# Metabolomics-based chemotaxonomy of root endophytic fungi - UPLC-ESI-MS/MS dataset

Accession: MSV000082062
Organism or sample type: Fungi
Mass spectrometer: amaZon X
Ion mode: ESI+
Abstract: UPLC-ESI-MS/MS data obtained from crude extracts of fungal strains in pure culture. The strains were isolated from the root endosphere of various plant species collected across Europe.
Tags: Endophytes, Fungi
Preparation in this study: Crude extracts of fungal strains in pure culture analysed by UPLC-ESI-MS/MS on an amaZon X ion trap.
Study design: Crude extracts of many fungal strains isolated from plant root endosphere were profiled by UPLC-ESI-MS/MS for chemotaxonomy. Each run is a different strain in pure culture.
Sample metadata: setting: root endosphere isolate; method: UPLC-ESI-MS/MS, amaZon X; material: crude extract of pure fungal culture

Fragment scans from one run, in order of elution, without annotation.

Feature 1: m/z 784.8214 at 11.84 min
ProductMz,intensity
234.090,12
244.111,56
245.085,9
262.097,100
263.085,15
280.143,4
362.136,20
441.152,5
495.227,7
523.195,30
524.152,13
540.897,8
541.235,15
541.990,4
623.271,9
656.286,4
756.278,11
757.506,5

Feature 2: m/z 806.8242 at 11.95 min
ProductMz,intensity
266.112,13
284.139,5
384.137,95
385.142,22
402.170,6
545.190,42
546.192,11
645.241,100
646.218,32
647.205,5

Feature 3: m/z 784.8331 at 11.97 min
ProductMz,intensity
234.091,10
244.084,42
245.081,9
262.100,100
263.097,9
362.137,18
494.836,4
495.165,4
496.150,4
523.179,24
524.296,5
540.545,3
541.197,18
623.256,14
756.283,9
757.351,4
765.265,4
767.404,3

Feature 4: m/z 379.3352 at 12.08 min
ProductMz,intensity
145.086,42
159.103,16
163.130,19
171.201,18
185.112,17
199.118,31
213.132,25
239.189,20
251.141,14
253.150,100
254.150,19
255.153,21
267.154,20
283.222,21
293.185,20
295.169,87
309.201,68
323.191,20

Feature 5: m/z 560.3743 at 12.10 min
ProductMz,intensity
267.195,10
348.256,14
375.317,10
381.310,19
383.261,20
391.269,59
392.293,23
393.276,31
394.279,9
399.317,15
401.282,37
409.270,37
410.326,20
427.262,100
428.254,25
516.219,14
542.272,89
543.270,32

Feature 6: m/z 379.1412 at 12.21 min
ProductMz,intensity
157.106,39
159.098,52
171.098,66
183.121,14
185.078,15
197.105,30
199.137,26
211.123,13
227.108,14
251.164,38
253.138,83
254.149,18
269.252,16
293.169,100
294.174,22
295.224,27
307.176,31
309.175,25

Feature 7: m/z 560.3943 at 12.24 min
ProductMz,intensity
239.164,8
348.201,12
381.352,14
383.255,26
391.231,45
392.349,16
393.177,18
393.484,12
399.267,14
401.275,13
402.288,10
409.309,24
427.291,100
513.369,14
541.305,13
542.277,89
543.259,30
544.338,11

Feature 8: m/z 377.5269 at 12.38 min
ProductMz,intensity
155.025,7
171.064,18
195.097,8
197.114,8
209.115,10
225.175,8
227.113,8
237.113,8
241.162,8
251.148,53
252.115,14
253.186,30
283.179,24
293.178,100
294.136,19
297.246,17
307.152,30
358.197,7

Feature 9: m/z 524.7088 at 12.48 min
ProductMz,intensity
239.107,3
240.081,5
313.273,57
314.297,17
327.111,3
331.260,10
357.727,6
358.237,12
359.198,100
359.704,21
360.192,47
360.706,11
377.304,3
384.241,3
479.191,8
480.134,3
481.167,3

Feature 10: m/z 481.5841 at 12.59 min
ProductMz,intensity
239.214,7
283.144,21
310.150,7
329.114,5
355.163,100
356.213,21
357.218,24
394.173,6
407.262,9
409.214,5
421.343,6
435.324,32
436.298,11
451.252,12
460.018,5
465.268,19
466.307,5
467.009,5

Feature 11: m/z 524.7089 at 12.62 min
ProductMz,intensity
283.116,34
327.111,100
367.068,25
378.195,27
442.297,24
448.477,30
462.259,24
465.395,36
479.238,85
483.095,32
484.132,36
506.315,70
507.023,25
507.276,24
507.534,25
508.422,28
509.097,32
509.318,26

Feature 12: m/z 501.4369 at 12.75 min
ProductMz,intensity
209.085,39
305.203,38
367.203,47
432.866,37
438.041,72
453.965,56
455.270,66
455.947,58
458.990,69
475.304,60
481.752,36
482.070,58
482.371,93
483.353,91
484.212,41
485.204,52
491.553,43
492.092,100

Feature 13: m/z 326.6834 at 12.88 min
ProductMz,intensity
184.060,9
186.202,100
187.197,14
194.991,4
299.147,3

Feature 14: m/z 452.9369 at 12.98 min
ProductMz,intensity
172.205,9
184.162,4
309.097,10
310.375,10
312.379,100
313.355,19
325.112,6
411.142,8
413.220,6

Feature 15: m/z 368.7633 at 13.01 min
ProductMz,intensity
161.148,37
182.022,72
204.053,75
212.116,36
223.115,37
257.928,100
280.221,36
291.240,38
308.991,46
309.897,34
312.959,34
321.741,47
322.835,31
323.366,33
324.307,83
326.671,46
351.181,59
354.928,45

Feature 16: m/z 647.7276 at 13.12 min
ProductMz,intensity
234.997,13
291.067,12
329.163,24
330.187,6
347.128,14
385.243,39
386.246,7
441.277,100
442.252,32
479.235,7
535.349,7
591.348,58
592.322,20
611.335,20
611.516,6
612.424,6
629.302,5
643.246,7

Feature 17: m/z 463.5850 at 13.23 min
ProductMz,intensity
184.226,5
258.803,4
271.084,4
307.147,6
329.084,6
355.189,100
356.245,26
362.897,5
372.685,5
385.209,4
398.084,4
404.149,4
444.199,8
445.204,51
446.237,5
447.111,4
453.694,8
460.423,5

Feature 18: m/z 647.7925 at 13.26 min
ProductMz,intensity
234.984,14
273.034,10
291.080,13
329.173,16
330.168,4
347.150,14
385.198,37
386.218,8
441.285,100
442.273,27
479.301,6
527.274,6
535.254,12
536.324,4
591.341,57
592.370,15
611.264,5
631.416,5

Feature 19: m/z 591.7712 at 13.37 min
ProductMz,intensity
224.922,11
294.218,45
309.304,18
310.209,12
311.387,17
333.134,11
336.089,11
340.299,14
437.112,16
447.331,21
544.475,11
547.323,13
556.444,13
572.506,19
573.307,18
574.489,100
575.294,26
589.390,11

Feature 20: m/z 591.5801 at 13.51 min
ProductMz,intensity
364.207,8
392.236,100
393.238,30
393.341,7
394.326,6
409.320,10
410.250,29
411.280,12
428.350,10
429.288,11
463.246,7
465.210,8
531.258,6
554.364,10
572.355,12
573.386,13
574.448,55
589.435,18

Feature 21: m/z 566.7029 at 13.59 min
ProductMz,intensity
341.315,85
342.315,19
359.168,4
385.706,6
386.262,4
387.254,100
387.753,50
388.234,39
388.743,10
389.239,6
415.234,4
489.303,4
507.206,9
509.236,4
510.189,4

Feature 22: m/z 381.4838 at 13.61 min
ProductMz,intensity
118.979,42
141.085,41
141.991,55
193.084,26
200.084,84
227.021,32
242.178,89
254.241,54
255.089,46
282.769,62
307.147,46
308.117,66
309.209,48
339.150,100
361.068,72
362.866,63
364.327,48
371.117,27

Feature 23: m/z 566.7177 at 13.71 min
ProductMz,intensity
313.181,9
327.218,13
341.315,68
342.315,17
357.215,19
359.307,9
387.228,94
387.740,36
388.205,30
388.723,14
396.964,13
415.174,10
507.283,16
511.197,14
548.535,17
549.367,8
551.069,37
551.340,100

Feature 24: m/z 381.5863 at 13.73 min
ProductMz,intensity
189.178,35
224.053,22
256.303,22
257.084,26
270.144,29
295.147,27
308.116,70
310.241,76
314.772,29
336.306,41
337.083,100
338.336,36
339.176,74
345.178,29
360.022,55
362.330,32
363.304,32
365.209,23

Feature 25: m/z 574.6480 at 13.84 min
ProductMz,intensity
259.269,11
263.242,4
276.256,21
277.257,9
280.269,28
281.318,4
294.361,5
336.266,6
376.348,11
394.312,12
510.549,6
526.550,8
538.506,53
539.470,29
540.452,5
556.469,100
557.502,45
558.453,8

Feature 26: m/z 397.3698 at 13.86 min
ProductMz,intensity
199.106,10
241.129,15
251.200,16
253.107,12
269.198,35
270.226,10
271.228,11
283.185,9
293.177,34
294.150,9
307.225,23
311.201,95
312.216,42
325.242,8
335.291,10
377.281,100
378.281,52
379.290,9

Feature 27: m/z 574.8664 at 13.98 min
ProductMz,intensity
259.251,8
263.240,5
276.250,20
277.230,5
280.243,26
376.306,7
377.431,4
393.119,3
394.271,9
510.579,6
538.483,59
539.468,26
540.442,3
544.462,4
556.505,100
557.493,37
558.437,7

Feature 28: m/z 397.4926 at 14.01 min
ProductMz,intensity
118.991,23
179.054,40
188.053,31
218.991,28
230.178,45
240.258,27
284.183,31
286.209,25
312.231,48
315.147,35
328.178,23
362.899,26
369.710,25
374.166,25
374.819,55
378.310,100
379.180,53
380.318,68

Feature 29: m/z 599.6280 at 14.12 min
ProductMz,intensity
283.171,36
327.179,35
371.099,46
405.135,47
415.325,54
437.773,48
493.205,34
525.378,34
537.286,39
537.602,42
538.272,40
543.397,67
545.421,39
553.705,33
555.175,100
581.020,74
581.384,86
583.476,77

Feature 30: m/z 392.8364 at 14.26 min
ProductMz,intensity
113.099,10
148.991,100
149.933,12
166.968,26
167.982,3
260.059,8
260.998,3
267.069,5
268.146,6
277.993,4
278.708,13
279.074,54
281.161,17
309.159,5
347.254,4
348.267,4
375.271,17

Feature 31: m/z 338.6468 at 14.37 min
ProductMz,intensity
121.151,9
125.101,5
135.057,10
137.050,6
149.142,11
151.122,4
163.095,6
177.109,4
193.192,5
205.118,10
226.180,5
233.200,9
240.233,4
268.213,5
303.271,93
304.303,21
321.300,100
322.277,17

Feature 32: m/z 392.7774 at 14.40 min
ProductMz,intensity
113.022,24
148.972,100
167.004,40
195.134,10
226.959,9
260.868,6
265.178,6
267.140,12
268.076,13
269.125,10
279.050,67
280.044,6
281.078,12
305.205,6
309.239,7
322.242,6
333.306,8
375.231,30

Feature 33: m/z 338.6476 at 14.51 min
ProductMz,intensity
111.083,8
116.928,5
138.999,8
149.033,10
177.154,13
186.230,5
191.003,5
198.038,7
224.945,10
252.178,5
268.174,6
279.297,7
296.294,10
303.279,65
304.201,22
304.355,5
319.229,6
321.289,100

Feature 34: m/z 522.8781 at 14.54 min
ProductMz,intensity
175.991,17
270.285,68
271.246,16
283.124,27
297.073,19
298.278,100
299.183,17
337.134,18
423.116,17
441.204,17
459.736,15
461.320,18
463.206,21
465.332,26
477.321,60
480.416,22
505.388,18
520.897,16

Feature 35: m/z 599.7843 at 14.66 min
ProductMz,intensity
249.065,3
282.257,5
283.097,3
300.199,4
335.294,3
371.214,4
419.310,7
475.273,9
511.297,3
555.236,10
564.479,11
565.491,6
582.513,100
583.484,32

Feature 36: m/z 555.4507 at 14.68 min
ProductMz,intensity
249.991,27
256.928,35
299.347,41
303.055,29
327.074,100
328.127,32
371.231,48
467.005,37
509.159,51
511.315,66
512.191,37
519.318,34
536.150,27
536.390,32
537.201,59
537.578,31
539.224,75
553.644,32

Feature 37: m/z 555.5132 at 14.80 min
ProductMz,intensity
298.355,60
309.234,24
327.166,58
361.136,27
371.152,75
379.213,51
431.259,26
483.118,26
493.429,24
499.244,25
508.199,43
510.116,22
511.198,100
536.226,69
536.486,26
537.287,25
538.294,30
539.214,39

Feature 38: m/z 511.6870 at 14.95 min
ProductMz,intensity
255.062,24
256.167,43
257.209,43
283.104,83
283.338,31
284.128,39
287.113,23
327.103,100
405.190,23
407.272,29
423.218,38
443.273,26
449.166,22
465.249,34
467.178,70
471.019,23
493.235,51
495.224,68

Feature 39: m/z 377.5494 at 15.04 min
ProductMz,intensity
142.023,14
155.107,8
157.078,63
158.099,11
159.102,100
160.091,19
171.085,96
183.111,8
185.060,17
197.090,35
199.166,12
211.119,20
223.065,7
225.163,7
251.121,31
253.153,41
254.175,10
293.158,16

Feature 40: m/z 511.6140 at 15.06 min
ProductMz,intensity
176.900,21
233.116,17
244.107,23
256.150,41
283.135,100
284.085,35
288.939,55
327.156,54
401.167,25
443.255,47
465.202,25
467.211,96
471.065,17
476.119,21
493.199,28
494.269,17
495.360,31
496.275,17

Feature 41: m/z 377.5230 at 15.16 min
ProductMz,intensity
157.045,48
159.128,35
171.070,58
183.084,17
195.059,32
197.065,27
211.058,30
223.148,17
225.235,15
237.143,23
251.144,100
252.227,15
253.185,37
283.112,14
293.161,94
294.097,27
307.190,16
335.336,13

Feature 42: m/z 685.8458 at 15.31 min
ProductMz,intensity
287.147,25
347.210,31
405.301,30
429.110,74
467.023,26
514.272,29
515.334,65
545.272,30
581.178,29
599.198,50
615.482,39
639.584,29
639.932,30
640.385,100
643.217,44
669.376,63
675.776,24
683.344,58

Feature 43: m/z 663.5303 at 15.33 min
ProductMz,intensity
495.272,33
496.271,18
551.306,94
552.278,34
607.297,100
607.501,9
608.271,34

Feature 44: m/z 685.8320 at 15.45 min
ProductMz,intensity
287.116,21
354.054,35
429.011,14
436.991,14
443.241,15
515.240,14
515.476,60
516.835,19
552.303,28
555.084,18
599.189,100
615.638,38
640.377,70
641.321,34
649.178,26
665.710,16
667.420,26
676.366,44

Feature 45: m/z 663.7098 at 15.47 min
ProductMz,intensity
495.244,22
496.216,14
551.281,84
552.270,31
553.271,4
607.326,100
608.292,29

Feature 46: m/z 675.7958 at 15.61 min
ProductMz,intensity
218.089,51
336.122,82
337.049,37
350.161,63
391.055,30
419.179,27
441.334,28
448.211,43
463.190,65
481.211,43
541.318,96
542.202,27
549.170,62
563.139,100
563.397,27
564.251,53
629.304,38
638.334,27

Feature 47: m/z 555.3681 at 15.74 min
ProductMz,intensity
305.132,33
312.224,33
329.275,33
356.272,37
371.163,100
406.147,84
431.397,33
483.241,43
491.370,30
493.168,47
494.229,34
497.273,53
509.054,39
511.020,39
511.297,49
519.401,45
537.139,69
539.363,83

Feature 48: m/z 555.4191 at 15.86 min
ProductMz,intensity
270.217,28
272.334,16
311.258,18
319.178,15
327.140,64
371.197,55
385.147,17
405.154,24
428.178,15
449.111,33
457.313,28
493.174,17
506.084,18
510.273,20
511.232,100
512.149,24
537.098,26
539.319,64

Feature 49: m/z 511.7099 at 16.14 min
ProductMz,intensity
177.072,26
196.053,24
198.209,18
283.151,100
283.304,17
284.219,44
325.959,22
327.103,87
328.170,29
367.272,22
378.230,23
444.779,18
467.294,41
475.397,19
492.584,17
493.144,19
495.348,63
496.148,34

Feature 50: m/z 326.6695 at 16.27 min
ProductMz,intensity
183.116,3
184.184,10
186.223,100
199.046,7
203.022,5
230.039,5
231.007,11

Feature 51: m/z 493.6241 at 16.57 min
ProductMz,intensity
243.167,8
259.022,6
265.218,11
266.241,6
268.995,12
270.074,8
299.084,6
332.367,6
368.340,12
381.201,100
382.042,7
382.261,11
395.303,12
407.178,7
415.397,7
435.241,15
452.928,6
477.022,12

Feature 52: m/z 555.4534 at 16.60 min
ProductMz,intensity
175.093,36
271.184,90
272.248,41
311.361,36
327.137,58
371.134,65
379.238,43
405.197,38
423.178,53
465.352,52
467.186,82
487.803,37
498.383,43
509.320,68
511.174,74
537.221,100
539.089,66
540.295,52

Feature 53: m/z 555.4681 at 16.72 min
ProductMz,intensity
190.085,37
270.162,46
311.137,47
327.174,70
371.120,100
424.243,66
468.235,74
474.118,73
485.335,60
490.334,70
493.169,42
511.127,67
511.338,57
519.365,42
520.991,43
526.272,69
537.150,82
539.601,75

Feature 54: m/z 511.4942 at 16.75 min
ProductMz,intensity
178.119,15
283.143,82
284.116,24
326.836,12
327.141,100
378.241,12
395.370,17
423.961,17
444.053,16
447.397,14
449.160,24
467.250,32
468.283,11
493.430,15
493.569,11
494.397,21
495.324,27
496.317,21

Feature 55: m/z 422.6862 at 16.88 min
ProductMz,intensity
134.063,8
148.108,14
162.085,4
195.048,5
197.116,4
322.287,7
336.243,100
337.259,33
338.239,6
350.268,12
351.319,5
364.362,4
377.281,5
378.257,3

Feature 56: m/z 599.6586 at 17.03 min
ProductMz,intensity
283.147,37
371.046,57
416.243,37
431.928,30
433.709,32
446.494,40
449.109,35
457.240,28
460.273,27
490.334,29
493.154,72
515.022,28
530.803,46
537.291,28
554.178,28
555.141,100
556.300,72
581.123,36

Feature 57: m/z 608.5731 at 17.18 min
ProductMz,intensity
268.774,18
268.967,24
306.842,23
337.116,30
339.053,22
355.007,100
359.149,26
401.116,18
404.179,31
467.121,19
468.022,13
528.428,17
552.397,20
563.276,21
567.206,31
572.337,22
591.023,26
591.317,27

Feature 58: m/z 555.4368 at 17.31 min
ProductMz,intensity
176.992,26
284.272,22
313.147,21
327.127,57
352.715,20
355.210,20
371.138,68
385.986,30
468.084,34
487.023,20
487.210,31
488.742,32
511.116,46
512.205,31
513.210,21
537.675,54
538.492,100
539.374,50

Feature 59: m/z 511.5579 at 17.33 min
ProductMz,intensity
228.097,21
256.232,24
283.133,100
284.158,19
291.022,13
326.833,14
327.154,72
328.209,15
379.249,20
421.084,16
453.428,16
454.265,33
467.232,20
476.088,21
483.303,16
493.198,21
493.458,15
495.338,13

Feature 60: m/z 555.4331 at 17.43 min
ProductMz,intensity
175.022,23
283.189,25
320.303,17
327.203,58
371.121,100
423.203,37
475.272,18
486.366,21
488.991,17
511.272,60
512.084,21
530.721,20
536.323,20
537.103,49
538.127,38
539.322,21
544.772,28
552.787,36
